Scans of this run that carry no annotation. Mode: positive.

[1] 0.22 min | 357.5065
247.0478 100
246.0534 51
245.0516 50
265.0603 42
307.0728 29
171.0333 22
306.0730 22
203.0398 19
187.0263 19
248.0497 16
175.0475 14
305.0759 12
169.0144 11
157.0190 11
186.0305 11
229.0390 11
349.0798 10
308.0768 10
205.0428 10
287.0596 10
177.0364 10
175.0240 9
319.0721 9
259.0480 9
264.0625 9
159.0267 9
181.0152 9
161.0270 9
144.0201 8
167.0188 8
263.0597 8
217.0345 8
128.0233 7
173.0285 7
323.2434 7
185.0475 7

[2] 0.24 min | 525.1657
184.0730 100
305.0728 57
245.0506 57
345.1010 44
255.0728 41
183.0503 41
354.1104 36
192.0547 34
264.0721 33
174.0434 32
365.0927 30
273.0802 23
346.1045 21
263.0634 21
306.0729 20
347.0792 20
145.0479 18
355.1096 18
287.0607 15
97.0298 12
381.0776 12
307.0695 12
257.0536 12
246.0538 11
407.1026 10
349.0826 10
383.1068 9
165.0401 9
336.0948 8
203.0423 8
275.0567 7
300.0595 7
269.0490 7
265.0682 7
318.0724 6
367.0895 6

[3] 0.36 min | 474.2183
132.1016 100
86.0974 23
145.0489 11
133.1042 10
163.0594 7
91.0399 4
97.0272 3
87.1001 2
164.0632 2

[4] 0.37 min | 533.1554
362.0970 100
191.0388 41
353.0921 37
272.0663 37
263.0612 26
281.0701 25
200.0441 18
344.0880 17
321.0488 15
182.0320 14
279.0386 10
363.0995 7
261.0290 6
363.0615 5
381.0689 5
242.0578 4
354.0893 4
170.0338 3
323.0827 3
161.0312 3
251.0589 3
192.0441 3
364.0902 2
303.0423 2
302.0754 2
282.0693 2
170.9974 2

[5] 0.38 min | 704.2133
365.1056 100
362.0974 32
163.0602 14
366.1102 6
145.0497 5
325.1134 5
353.0932 5
272.0656 3
281.0691 2
363.1004 2

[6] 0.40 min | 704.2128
365.1051 100
362.0963 36
163.0595 13
366.1095 7
353.0916 5
145.0502 5
325.1131 4
363.0977 3
272.0657 3
281.0708 2

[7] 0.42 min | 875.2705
362.0968 100
533.1545 14
363.0996 9
533.6555 6
353.0920 4
364.0960 2

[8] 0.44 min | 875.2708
362.0968 100
533.1552 14
363.0983 7
353.0898 5
533.6597 4
364.0952 3

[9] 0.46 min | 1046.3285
362.0974 100
533.1558 44
365.1053 18
533.6574 18
363.0982 9
325.1150 8
534.1548 4
343.1257 4
163.0601 4
364.0922 3

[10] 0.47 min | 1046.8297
362.0972 100
533.1550 37
365.1060 20
533.6557 19
325.1144 8
363.0984 8
534.1548 7
343.1256 6
163.0581 5
360.1481 3
364.0938 2
534.6660 2

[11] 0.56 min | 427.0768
279.0377 100
261.0267 61
237.0318 22
170.9961 21
143.0021 13
203.0240 13
297.0517 12
201.0070 12
177.0055 10
185.0112 10
179.0197 8
219.0182 8
281.0426 8
195.0186 7
161.0282 7
262.0331 6
136.9971 6
159.9991 6
191.0422 6
194.9962 6
192.0594 6
348.1202 6
159.0012 6
147.0746 6
208.0074 6
177.1228 6
97.0289 6
280.0451 6
134.9964 5
155.0011 5
344.0901 5
365.1143 5
168.0623 5
165.0045 5
214.0023 5
146.0222 5

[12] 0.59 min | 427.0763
279.0378 100
261.0272 44
177.0056 18
189.0056 16
201.0036 15
213.0044 14
280.0355 12
219.0177 12
203.0240 11
202.0106 9
297.0510 8
237.0280 8
195.0179 8
136.9937 7
220.0234 7
262.0419 7
191.0388 7
185.0122 7
170.9950 6
281.0681 6
263.0585 6
153.0105 6
190.0034 6
192.0258 6
117.0017 6
110.9766 6
321.1230 5
97.0254 5
143.0005 5
232.9113 5
240.9573 5
261.0715 5
179.0187 5
171.9973 5
130.9980 4

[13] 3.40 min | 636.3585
420.2301 100
448.2289 91
110.0703 64
205.1180 56
393.2161 54
588.3479 50
208.1068 49
252.1078 49
294.1804 48
363.2113 48
627.3483 45
322.1783 41
363.7124 40
420.7324 35
183.1496 35
211.1445 33
468.7578 32
365.2126 32
421.2303 28
469.2506 27
209.0968 27
392.2311 25
560.3533 24
630.3810 24
449.2290 23
469.7541 22
334.1885 22
321.1912 21
511.7921 19
181.0973 19
545.2856 19
298.1801 18
525.2938 16
517.2917 14
207.0840 13
569.3149 13

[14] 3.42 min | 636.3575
420.2306 100
252.1064 59
420.7269 52
110.0707 39
208.1061 39
627.3528 38
588.3503 38
334.1844 37
294.1807 35
183.1490 35
392.2289 28
211.1452 27
393.2114 24
322.1750 23
363.2127 22
449.2320 21
448.2309 21
209.0925 20
379.1721 20
363.7171 20
159.1123 19
181.0997 19
469.2525 18
511.3079 17
434.2436 16
282.1766 16
560.3512 15
421.2362 14
180.1113 14
263.1371 13
207.0892 13
298.1741 12
627.8514 12
632.3569 12
205.1158 12
476.2219 12

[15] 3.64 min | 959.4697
286.1748 100
287.1787 22
211.1441 19
183.1475 15
858.3881 8
858.9185 8
858.6730 7
734.8121 6
189.1279 6
385.2511 6
805.1257 5
673.2985 5
830.6389 4
956.0718 4
431.7294 4
107.9686 4
887.9152 3
654.8162 3
729.3591 3
386.2514 3
284.1563 3
116.0661 3
933.7684 3
608.7866 3
199.0675 3
810.6715 3
758.6129 3
587.9084 3
227.1366 3
774.6599 3

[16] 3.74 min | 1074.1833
286.1754 100
211.1425 51
183.1503 29
287.1807 18
979.1312 17
775.3369 11
385.2507 10
940.0883 8
863.7304 7
1005.1932 7
226.0826 6
845.3952 6
939.7504 6
508.7692 6
120.9873 6
691.7956 6
190.1304 6
1049.5073 6
199.0723 6
280.0991 5
332.8398 5
1049.8206 5
557.1671 5
533.2718 5
812.6918 5
244.0918 5
880.4740 5
101.0681 5
288.1779 5
660.2374 5
911.0954 5
918.7316 5
244.1269 5
586.2556 5
880.8897 4
739.3521 4

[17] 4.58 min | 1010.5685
169.1333 100
325.1868 75
622.3934 74
205.1189 73
197.1277 72
396.2260 68
862.4726 67
280.1642 59
509.3106 56
426.2332 56
298.1767 54
572.3282 48
183.1496 43
136.0758 43
230.1142 41
448.2333 35
729.4085 33
282.1762 29
456.2816 27
863.4784 26
679.4120 23
939.5388 22
426.2727 22
413.7314 22
281.1661 22
864.4790 22
464.2242 21
554.3202 21
110.0699 21
580.3419 21
252.1057 20
143.1153 20
566.3253 20
313.1819 20
666.3522 19
268.1659 19

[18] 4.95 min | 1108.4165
345.1782 100
226.1192 60
436.2517 21
327.1644 19
780.4174 17
198.1244 17
183.1460 15
346.1813 15
697.3649 12
781.4238 11
555.3167 11
408.2580 10
598.3112 9
323.1709 9
328.1511 9
230.1125 8
487.2292 7
663.3881 7
199.1052 6
507.2313 6
556.3261 6
388.1729 6
324.1726 6
988.5414 6
239.1106 6
640.3927 6
347.1796 5
227.1210 5
211.1442 5
322.1797 5
476.2812 5
976.7656 5
572.3292 4
1016.2928 4
894.4930 4
668.4067 4

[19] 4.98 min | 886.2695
226.1192 100
211.1426 52
183.1498 51
217.1309 35
280.1678 28
624.3715 27
629.3195 24
340.1706 24
268.1669 23
550.3320 19
339.2056 19
226.1533 19
261.1176 18
136.0753 18
169.1324 17
201.1221 17
242.1476 17
339.2356 16
354.1740 16
511.2781 16
184.1508 15
425.2467 15
367.2370 15
173.1248 14
230.1157 14
327.1687 14
453.2557 14
698.3417 14
212.1486 14
788.4211 14
523.3163 13
716.3599 13
157.0582 13
282.1771 13
466.2330 13
810.7803 13

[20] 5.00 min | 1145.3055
226.1201 100
436.2535 43
183.1486 36
211.1441 31
323.1746 27
327.1662 27
169.1335 23
252.1074 22
339.2035 21
946.5245 21
408.2581 19
1143.6190 19
260.1058 18
905.4897 18
437.2539 17
625.3786 17
598.3029 16
110.0725 16
210.0927 16
452.2861 16
421.2792 16
507.2258 16
169.0947 16
729.4092 16
1060.6270 15
295.1720 15
1059.6136 14
233.1287 14
277.1352 14
294.1826 14
1061.6301 14
453.2450 14
552.3294 14
242.1509 14
862.4827 14
354.1732 13

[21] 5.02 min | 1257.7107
226.1193 100
183.1488 43
211.1438 40
436.2592 38
268.1665 34
624.3710 31
511.2866 31
323.1730 26
473.2408 22
169.0975 21
318.1449 21
226.1542 20
227.1221 20
1059.6243 19
453.2399 17
344.1929 17
115.0864 17
354.1754 15
327.1722 15
198.1227 15
245.1254 15
1143.6426 14
324.2263 14
1144.6550 14
282.1823 14
422.2400 14
1070.9075 14
367.2290 14
339.2030 14
308.1977 13
437.2550 13
598.2988 13
181.0983 13
252.1060 13
240.1709 12
471.2467 12

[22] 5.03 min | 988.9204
226.1187 100
183.1485 67
211.1441 52
323.1728 35
436.2523 31
624.3696 29
640.3768 28
354.1744 27
511.2889 26
198.1233 26
197.1272 23
110.0710 22
453.2449 21
327.1683 20
115.0882 19
217.1351 17
309.1594 16
339.2015 15
226.1520 15
697.3674 15
169.1332 14
625.3726 14
470.2612 13
663.4121 13
169.0962 13
640.8857 13
245.1278 13
227.1196 13
243.1443 12
753.4462 12
212.1440 12
228.1338 12
325.1881 12
507.2203 12
260.1054 12
873.5615 11

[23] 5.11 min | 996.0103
226.1182 100
183.1492 84
211.1427 65
436.2487 41
198.1253 30
354.1797 30
323.1735 30
716.3544 27
566.3204 24
453.2404 24
624.3755 23
410.2365 22
217.1303 22
578.2985 21
226.1536 20
268.1615 20
212.1393 19
184.1487 19
367.2322 19
327.1642 18
129.1020 18
169.1329 18
233.1307 17
322.1775 17
227.1192 17
227.1036 16
829.4423 16
698.3617 16
115.0890 15
629.3160 15
324.2278 15
339.2073 14
230.1156 14
677.4358 13
215.1435 13
862.4738 13

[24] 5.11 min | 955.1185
226.1182 100
183.1486 61
327.1665 39
436.2484 35
211.1444 32
323.1708 30
198.1256 30
115.0866 27
339.2050 24
566.3192 22
325.1849 22
217.1336 21
422.2390 21
212.1412 21
410.2433 20
169.0999 20
890.0245 20
110.0724 19
227.1123 19
169.1323 19
243.1457 19
340.1969 18
120.0788 18
598.3066 18
629.3386 17
197.1324 16
437.2196 16
453.2431 16
354.1784 15
408.2274 15
261.1203 14
324.2230 14
356.1918 14
437.2572 14
245.1275 14
862.4707 14

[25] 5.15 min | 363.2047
237.1006 100
219.0901 28
238.1043 12
201.0786 10
255.1126 9
183.0689 8
363.2076 4

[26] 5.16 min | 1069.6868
226.1176 100
211.1431 80
436.2527 65
640.3758 37
640.8824 35
440.2475 33
598.3069 32
183.1472 31
624.3705 30
226.1581 29
309.1562 26
862.4737 26
1059.6259 26
453.2493 26
354.1781 24
470.2420 24
511.2855 23
905.4955 22
257.1251 22
230.1142 21
339.2036 20
697.3707 19
421.2879 18
1016.3354 17
327.1687 17
408.2587 17
261.1236 17
753.4418 16
205.1196 16
323.1719 16
875.4931 16
355.1724 15
426.2343 15
955.5464 15
388.1631 15
444.2409 15

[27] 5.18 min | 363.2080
237.1015 100
219.0910 32
255.1113 12
201.0798 9
238.1130 8
183.0696 7
239.1051 5
237.1442 4
249.9716 4
331.0330 4
261.1084 4
202.0871 4
247.0903 4
131.0837 3
149.0128 3
188.0332 3
221.0934 3
220.0204 3
260.1178 3
178.9631 3
235.0898 3
288.1949 3
247.7986 3
330.0699 3
237.2719 3

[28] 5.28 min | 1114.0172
226.1187 100
183.1470 55
211.1434 49
323.1715 32
436.2536 24
268.1641 23
363.1646 20
453.2491 18
410.2385 18
566.3302 17
169.0956 14
550.3301 13
227.0970 13
712.3934 13
309.1579 12
488.2922 12
340.1788 12
198.1237 12
354.1778 12
282.1845 12
257.1221 12
625.3635 12
207.1152 11
169.1331 11
245.1272 11
411.2365 10
136.0773 10
339.2083 10
600.2711 10
235.1099 10
310.2111 10
474.2346 10
1075.5604 10
762.4072 10
422.2389 9
312.1645 9

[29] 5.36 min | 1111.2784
226.1187 100
211.1446 42
367.2355 24
624.3701 24
318.1436 21
323.1709 20
169.1320 19
207.1110 18
470.2347 17
410.2372 16
354.1729 16
183.1450 16
946.5378 16
436.2609 16
453.2408 15
136.0736 13
340.1613 13
862.4896 13
572.8298 13
261.1166 12
452.2862 12
549.3375 12
437.2610 12
598.2952 12
327.1649 12
233.1270 12
511.2818 11
325.1838 11
197.1282 11
324.2274 11
268.1653 11
677.3908 11
243.1500 10
364.1729 10
911.4941 10
198.1256 10

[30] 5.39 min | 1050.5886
226.1175 100
268.1644 39
211.1466 33
323.1737 32
340.1606 28
183.1513 27
226.1571 26
436.2498 22
552.3142 21
280.1703 20
465.2216 20
198.1217 20
598.3109 19
480.3112 16
624.3757 16
325.1812 16
339.1993 16
729.3965 15
466.2433 15
327.1674 15
677.4147 14
889.5548 14
478.2999 14
453.2455 13
410.2444 13
523.3337 13
319.1514 13
511.2890 13
367.2321 12
354.1833 12
245.1269 12
567.3517 12
388.1681 11
573.3177 11
136.0728 11
606.3514 11

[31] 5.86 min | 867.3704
453.1669 100
454.1662 35
455.1640 19
211.1444 15
456.1624 13
151.0165 8
437.1954 8
198.1310 8
606.3328 8
789.3568 8
103.0412 7
412.7407 7
438.1985 7
617.9094 7
783.0195 7
732.0681 7
468.8833 6
641.0124 6
662.9384 6
536.1948 6
159.0320 6
436.2169 6
506.3602 6
802.4274 6
558.0007 6
427.0375 6
584.9648 6
309.1529 5
649.3989 5
149.0643 5
705.2092 5
740.9156 5
835.1003 5

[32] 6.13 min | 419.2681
265.1323 100
247.1214 53
229.1116 19
283.1419 12
211.0998 10
266.1355 9
248.1241 5
419.2684 3
401.2556 2

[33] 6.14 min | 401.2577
265.1312 100
247.1214 72
229.1105 23
283.1427 17
211.1018 12
266.1333 8
247.0841 6
249.1545 6
248.1229 4
212.1038 3
247.2845 2
327.1974 2
365.1068 2
189.0396 2

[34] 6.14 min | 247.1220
247.1236 100
229.1095 55
211.0991 23
116.9854 10
229.0546 7
163.0846 7
187.0974 7
219.0184 7
111.9759 7
206.0403 6
165.0065 6
239.1241 6
170.9534 6
199.0623 6
167.0203 6
230.1178 6

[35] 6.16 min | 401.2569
265.1312 100
247.1220 93
229.1096 16
248.1265 15
283.1431 12
247.0874 7
265.1789 7
266.1373 6
249.1564 5
248.0864 5
211.1028 4
212.1013 4
95.0866 4
309.1690 4
259.0223 4
265.0595 4
249.1223 4
213.1299 3
284.1419 3
228.9286 3
232.1160 3
327.9697 3
283.0925 3
198.8504 3
288.1555 3
231.1026 3
246.9959 3
270.1487 3
285.1151 3
263.0721 3
322.1609 3
199.0829 3
151.0198 3
211.1503 3
145.9436 3
347.0523 2

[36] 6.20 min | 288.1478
265.1321 100
229.1095 42
247.1200 37
211.1033 15
283.1433 10
266.1368 9
167.0214 8
249.1522 8
164.0212 7
191.0324 7
216.0637 6
114.9860 6
212.0999 6
184.0749 6
213.9458 5
135.0431 5
132.9833 5
163.0819 5
279.0887 5
231.1046 5
213.8731 5
221.0894 5
264.0710 5
154.9416 5
188.9218 5
281.1028 5
250.1324 4
276.0873 4

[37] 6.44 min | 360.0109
275.1514 100
293.1609 52
239.1333 24
258.1404 14
276.1531 13
257.1404 11
340.2283 9
240.0838 8
228.9070 8
105.0719 7
249.9940 7
191.9593 6
205.0381 6
207.0664 6
277.1485 6
259.1722 6
247.9409 5
195.0302 5
150.9670 5
129.0387 5
179.0440 5
291.9876 5
167.0174 5
127.0072 5

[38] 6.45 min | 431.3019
275.1521 100
223.0494 88
331.1792 56
349.1891 56
167.0217 50
131.0016 41
293.1628 41
294.1939 41
149.0129 40
203.1122 40
239.1315 32
257.1406 28
112.0299 18
257.2105 16
276.1586 8
367.1999 7
332.1796 7
185.0373 6
294.6902 6
258.1422 5
350.1879 5
303.2003 4
311.1723 4
113.0233 4
95.0874 4
285.1476 4
224.0567 4
263.0235 4
168.0234 4
203.0753 4
351.1930 4
227.0952 4
313.1686 4
309.1752 3
112.9927 3
241.0615 3

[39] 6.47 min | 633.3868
275.1524 100
331.1833 48
359.1727 38
257.1417 37
313.1688 35
293.1601 34
377.1878 23
239.1325 22
276.1563 20
349.1918 16
378.1813 14
531.3439 11
360.1753 8
311.1744 7
622.0421 7
333.1872 6
469.0981 6
253.0611 6
195.0140 6
323.1978 5
332.1756 5
394.1704 5
294.1582 5
303.1534 5
301.1701 5
376.1880 5
587.3707 5
298.1728 5
167.0210 4
420.1414 4
149.0150 4
319.1814 4
242.0839 4
258.1449 4
450.2638 4
273.1075 4

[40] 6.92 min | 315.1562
275.1544 100
257.1440 39
293.1645 29
239.1324 13
276.1611 12
277.1883 9
219.1784 8
258.1449 7
149.0609 6
271.0899 6
255.1048 5
253.0873 4
291.1169 4
241.0552 4
311.1820 4
147.1072 4
236.9890 4
84.9602 4
149.1330 3
131.0027 3
187.1396 3
198.9604 3
275.1064 3
200.9889 3
267.0889 3
281.0991 3
142.9976 3
141.0215 3
174.1440 3
211.0624 3
106.0367 3
161.9952 3
240.1376 3
221.0262 3
293.0754 3
148.9897 3

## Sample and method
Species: Homo sapiens
Mass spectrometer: maXis
This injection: material: breast milk; clinical group: healthy; method: positive ESI, C18 RP-UPLC, maXis Impact, 10 uL injection; extract: methanol-water (4:1)
Tags: breast milk, GNPS, SEED CMI
MassIVE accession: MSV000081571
